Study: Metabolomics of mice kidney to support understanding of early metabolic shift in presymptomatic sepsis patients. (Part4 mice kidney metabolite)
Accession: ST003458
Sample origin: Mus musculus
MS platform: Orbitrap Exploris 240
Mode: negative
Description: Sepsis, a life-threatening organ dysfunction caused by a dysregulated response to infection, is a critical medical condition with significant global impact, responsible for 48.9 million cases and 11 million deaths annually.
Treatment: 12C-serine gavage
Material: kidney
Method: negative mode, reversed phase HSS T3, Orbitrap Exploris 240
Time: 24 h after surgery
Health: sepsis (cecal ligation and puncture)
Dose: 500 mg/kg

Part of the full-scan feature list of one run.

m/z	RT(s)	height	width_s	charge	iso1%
403.149	74	1.3e5	3	-	-
235.942	74	9.4e4	4	-	-
196.976	74	7.7e4	2	-	-
253.979	74	6.7e4	3	-	-
291.049	74	6.4e4	3	-	-
168.028	74	5.7e4	3	-	-
200.973	74	5.3e4	5	-	-
316.739	74	3.8e5	3	-	-
322.083	74	3.0e5	3	-	-
347.018	74	2.5e5	3	-	-
354.109	74	2.3e5	3	-	-
75.009	74	2.0e5	5	-	-
346.011	74	1.6e5	3	-	-
306.969	74	1.3e5	3	-	-
259.105	74	1.2e5	5	-	-
228.799	74	9.6e4	3	-	-
299.074	74	5.9e4	2	-	-
280.104	74	5.3e4	3	-	-
387.117	75	2.5e5	5	1	19
368.125	75	2.2e5	3	-	-
275.054	75	2.2e5	2	-	-
295.084	75	2.0e5	2	-	-
118.993	75	1.8e5	31	-	-
229.047	75	1.4e5	3	-	-
260.137	75	1.2e5	3	-	-
273.979	75	7.7e4	3	-	-
248.089	75	6.1e4	2	-	-
339.110	76	4.0e5	3	-	-
341.126	76	2.1e5	2	-	-
239.881	76	1.6e5	1	-	-
239.077	76	1.2e5	5	-	-
397.116	76	1.0e5	4	-	-
338.114	76	9.7e4	3	-	-
247.057	76	9.5e4	3	-	-
247.810	76	6.4e4	3	-	-
283.105	76	6.1e4	3	-	-
120.013	76	2.6e5	3	-	-
298.114	76	2.4e5	6	-	-
209.067	76	2.2e5	5	-	-
104.035	76	1.2e5	3	-	-
